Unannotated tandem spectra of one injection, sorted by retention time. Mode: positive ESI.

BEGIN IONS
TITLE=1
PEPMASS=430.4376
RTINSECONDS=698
430.4421 100
428.1270 9
424.4388 9
341.0481 9
428.3070 8
END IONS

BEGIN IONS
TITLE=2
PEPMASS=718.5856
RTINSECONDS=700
718.5945 100
566.4656 9
476.3945 9
680.9652 8
279.2090 8
356.0992 8
626.4017 7
247.1894 6
456.3271 6
715.5629 6
END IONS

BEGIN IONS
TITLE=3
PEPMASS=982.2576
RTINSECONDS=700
355.0690 100
356.0704 55
301.0615 34
357.0633 31
371.0987 28
359.0274 26
431.0812 24
373.0832 21
360.0240 20
372.1026 20
END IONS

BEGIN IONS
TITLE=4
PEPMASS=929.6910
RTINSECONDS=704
929.6925 100
875.7095 39
927.6876 26
926.6599 20
927.5527 17
362.1611 16
925.7808 14
925.5403 14
334.1603 13
876.7224 12
END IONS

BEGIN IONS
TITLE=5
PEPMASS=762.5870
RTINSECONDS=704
762.5870 100
650.4619 23
651.4672 11
604.4559 10
759.6605 7
759.6158 5
344.1841 5
760.5783 5
299.0572 5
281.1918 4
END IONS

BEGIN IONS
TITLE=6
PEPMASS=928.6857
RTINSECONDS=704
928.6878 100
925.5396 34
924.7927 26
926.6754 24
926.5483 21
628.2579 18
875.7209 14
799.5511 12
907.5435 12
651.2710 12
END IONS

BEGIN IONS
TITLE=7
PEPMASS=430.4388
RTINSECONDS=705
430.4398 100
216.1250 12
387.9650 10
END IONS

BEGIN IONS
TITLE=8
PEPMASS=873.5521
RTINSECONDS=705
873.5486 100
592.2644 19
593.2790 17
594.2773 15
871.5662 14
870.5624 11
533.2646 11
871.6663 8
869.5720 7
597.2637 7
END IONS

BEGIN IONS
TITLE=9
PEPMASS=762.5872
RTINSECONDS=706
762.5840 100
650.4665 23
651.4688 20
538.3350 11
760.6165 9
426.2203 5
351.2439 5
760.7607 5
306.1305 4
265.1441 4
END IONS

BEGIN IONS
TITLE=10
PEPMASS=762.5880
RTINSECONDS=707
762.5865 100
650.4586 47
651.4662 16
538.3317 14
492.3235 5
530.3835 5
464.2756 5
178.0522 5
539.3362 4
439.3860 4
END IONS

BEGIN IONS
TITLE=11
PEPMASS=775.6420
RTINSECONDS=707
775.6464 100
773.6114 8
773.5535 7
737.6539 7
184.0767 7
517.3391 7
355.0726 7
773.0383 7
215.0547 7
704.9777 6
END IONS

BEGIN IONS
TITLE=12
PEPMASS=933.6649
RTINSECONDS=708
875.7063 100
929.6860 77
930.7062 57
931.7153 55
876.7122 52
933.6673 25
877.7130 24
931.7820 19
623.2454 15
652.2925 14
END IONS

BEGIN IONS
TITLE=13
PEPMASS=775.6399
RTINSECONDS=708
775.6482 100
773.6080 28
476.0084 10
694.0389 10
266.2605 10
355.0727 9
305.1784 8
772.5922 8
379.3041 7
223.0650 7
END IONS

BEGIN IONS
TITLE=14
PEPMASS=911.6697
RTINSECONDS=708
631.2523 100
851.7073 59
909.5529 57
632.2634 50
852.7050 41
555.2383 24
613.2386 23
853.7265 13
633.2596 12
850.6999 12
END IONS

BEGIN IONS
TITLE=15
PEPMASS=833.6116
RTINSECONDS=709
833.6119 100
831.5922 47
285.1070 14
774.5949 12
267.0840 10
286.0968 10
721.4734 7
451.2770 6
268.0977 6
343.0225 6
END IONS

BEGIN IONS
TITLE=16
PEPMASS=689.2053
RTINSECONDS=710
359.0278 100
360.0268 82
361.0270 72
431.0888 70
355.0694 50
357.0731 48
356.0707 43
362.0255 34
343.0133 32
342.0185 31
END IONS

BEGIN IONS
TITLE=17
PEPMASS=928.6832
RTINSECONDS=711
928.6829 100
683.2830 33
925.5491 14
684.2901 13
926.6786 11
926.5436 11
682.2769 9
924.7778 9
362.1641 7
908.5372 7
END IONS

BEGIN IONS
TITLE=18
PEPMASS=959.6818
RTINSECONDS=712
901.7216 100
902.7217 59
875.7173 23
897.7396 21
903.7379 18
956.6962 16
573.4807 16
876.7139 16
301.1466 12
899.7695 12
END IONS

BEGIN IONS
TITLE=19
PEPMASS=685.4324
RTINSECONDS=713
685.4335 100
359.0258 31
341.0268 14
285.0059 13
277.0528 12
360.0273 12
627.5484 11
239.0882 11
401.2309 11
603.5017 10
END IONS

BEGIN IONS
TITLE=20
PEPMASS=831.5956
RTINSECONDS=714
831.5927 100
267.0852 29
285.0985 23
265.0690 15
268.0928 9
221.0829 8
829.6750 8
719.4608 7
302.1351 7
720.4913 6
END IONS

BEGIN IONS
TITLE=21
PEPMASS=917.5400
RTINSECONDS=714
917.5417 100
503.2457 75
852.7164 65
901.5389 58
851.7129 54
635.2757 37
596.2532 32
595.2496 30
378.1538 27
915.9449 26
END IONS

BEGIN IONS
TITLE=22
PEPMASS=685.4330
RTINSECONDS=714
685.4333 100
355.0678 22
359.0309 16
227.1575 12
431.0863 11
356.0755 11
225.0407 9
402.9884 8
239.0958 8
281.2469 8
END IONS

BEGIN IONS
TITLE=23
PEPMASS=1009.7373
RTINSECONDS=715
431.2375 100
461.2281 75
573.4633 62
413.2139 61
406.1816 57
1005.7087 57
444.2307 57
422.2126 53
605.5684 52
925.5400 52
END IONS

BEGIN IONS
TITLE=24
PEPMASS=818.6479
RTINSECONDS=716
818.6523 100
706.5271 21
707.5226 9
662.5290 6
594.4010 3
436.2639 3
548.3889 3
660.5294 3
428.2403 2
595.3956 2
END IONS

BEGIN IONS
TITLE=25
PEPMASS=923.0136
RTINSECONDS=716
923.0132 100
683.2841 79
362.1579 52
380.1648 47
920.5780 32
919.5442 31
539.2460 31
360.1444 31
503.2410 27
851.7061 23
END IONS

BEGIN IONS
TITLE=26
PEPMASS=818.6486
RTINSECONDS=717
818.6509 100
706.5226 24
707.5286 9
576.3870 5
551.4071 4
709.5424 3
595.4027 3
761.5809 3
428.2425 3
708.5378 3
END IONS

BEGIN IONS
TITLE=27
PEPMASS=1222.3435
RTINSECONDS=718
371.0994 100
355.0784 41
359.0327 39
356.0753 35
429.0883 35
299.0577 26
431.0840 25
225.0454 25
373.0907 25
445.1134 21
END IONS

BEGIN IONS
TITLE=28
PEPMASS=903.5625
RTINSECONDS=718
901.5448 100
591.2578 79
661.3044 60
903.5564 56
575.2632 42
592.2587 32
883.5314 32
662.2921 16
884.5408 15
576.2707 13
END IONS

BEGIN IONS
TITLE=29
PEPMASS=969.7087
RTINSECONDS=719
901.7227 100
902.7150 41
621.4818 31
909.5438 30
903.7438 27
909.5886 20
852.7145 19
966.7355 19
694.1828 18
967.7809 17
END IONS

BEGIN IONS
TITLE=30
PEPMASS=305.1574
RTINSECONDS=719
305.1561 100
261.1302 12
303.1425 10
286.1275 7
END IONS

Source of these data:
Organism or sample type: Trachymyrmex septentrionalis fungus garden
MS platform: maXis
Extract: dichloromethane/methanol
Method: C18 reversed phase, ESI, maXis Q-TOF
Material: fungus garden
Dataset: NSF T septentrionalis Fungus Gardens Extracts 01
